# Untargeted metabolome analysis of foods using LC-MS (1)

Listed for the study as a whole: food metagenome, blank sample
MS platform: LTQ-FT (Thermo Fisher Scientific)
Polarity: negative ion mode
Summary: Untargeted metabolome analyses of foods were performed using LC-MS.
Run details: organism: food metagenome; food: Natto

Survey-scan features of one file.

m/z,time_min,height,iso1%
820.461,47.70,6.0e4,61
1129.051,47.72,8.8e4,-
1108.556,47.72,6.6e4,26
1293.618,47.72,6.4e4,77
374.190,47.75,2.4e5,10
1199.581,47.75,1.3e5,127
613.857,47.75,7.1e4,-
1230.581,47.78,6.7e4,123
841.398,47.78,6.3e4,85
805.293,47.81,7.0e4,42
1128.549,47.81,5.9e4,97
1310.110,47.84,1.0e5,46
1219.588,47.84,8.6e4,70
613.839,47.84,7.2e4,-
613.847,47.87,7.9e4,-
690.571,47.87,7.4e4,-
768.321,47.87,7.3e4,88
559.268,47.90,2.5e5,23
1041.587,47.90,1.7e5,50
637.430,47.90,7.8e4,35
919.426,47.92,2.1e5,44
1120.551,47.92,8.2e4,112
690.585,47.92,7.9e4,-
1135.557,47.95,3.0e5,51
604.274,47.98,8.4e4,57
590.277,47.98,7.8e4,-
663.306,47.98,7.5e4,77
986.539,47.98,6.7e4,53
581.272,47.98,6.2e4,59
433.114,47.98,6.1e4,22
741.311,48.04,1.4e5,37
690.598,48.04,7.1e4,-
613.866,48.04,6.2e4,-
648.300,48.07,3.1e5,48
553.193,48.07,2.1e5,27
736.462,48.07,2.0e5,35
455.324,48.07,1.2e5,23
1251.607,48.07,1.0e5,80
625.297,48.07,7.7e4,84
706.306,48.07,7.7e4,80
1216.615,48.07,6.6e4,60
1098.623,48.07,6.5e4,44
1173.465,48.07,5.6e4,68
608.134,48.09,2.5e5,-
1025.549,48.09,1.7e5,69
767.399,48.09,6.0e4,42
519.319,48.09,5.7e4,-
940.538,48.12,1.8e5,47
772.403,48.12,8.6e4,30
654.300,48.18,2.6e5,-
790.382,48.18,2.6e5,33
1350.552,48.22,6.8e4,75
521.241,48.22,6.5e4,-
700.306,48.25,1.5e5,80
824.420,48.25,1.1e5,56
1025.628,48.25,7.1e4,54
1192.577,48.27,2.3e5,146
922.564,48.27,1.7e5,47
1312.619,48.27,9.9e4,-
679.225,48.30,1.5e5,32
540.377,48.30,1.5e5,28
787.267,48.30,6.1e4,46
537.263,48.33,1.7e5,-
1191.551,48.33,1.5e5,27
690.565,48.33,7.5e4,-
613.837,48.33,7.4e4,-
1165.569,48.36,2.2e5,65
1177.532,48.36,6.1e4,76
639.156,48.36,6.1e4,-
1119.563,48.36,5.9e4,61
806.408,48.40,1.9e5,92
724.332,48.40,7.6e4,45
862.422,48.42,2.4e5,41
578.302,48.48,1.5e5,27
669.306,48.48,1.5e5,-
571.257,48.48,8.2e4,39
604.372,48.48,7.4e4,28
1041.586,48.50,1.0e5,50
690.552,48.50,7.2e4,-
1018.513,48.50,6.6e4,75
690.543,48.53,7.1e4,-
347.198,48.53,6.5e4,-
769.413,48.56,2.8e5,45
1059.359,48.56,1.8e5,49
1095.264,48.56,1.0e5,52
613.822,48.56,6.8e4,-
851.467,48.59,3.1e5,49
1047.481,48.59,1.1e5,60
683.277,48.59,1.1e5,34
429.251,48.59,8.7e4,24
776.419,48.59,7.6e4,49
925.337,48.62,1.6e5,55
237.041,48.62,1.2e5,14
911.526,48.62,8.9e4,51
887.373,48.62,6.9e4,52
760.462,48.62,6.4e4,43
654.278,48.62,5.7e4,31
529.230,48.62,5.6e4,25
489.309,48.65,2.3e5,25
663.324,48.65,2.2e5,31
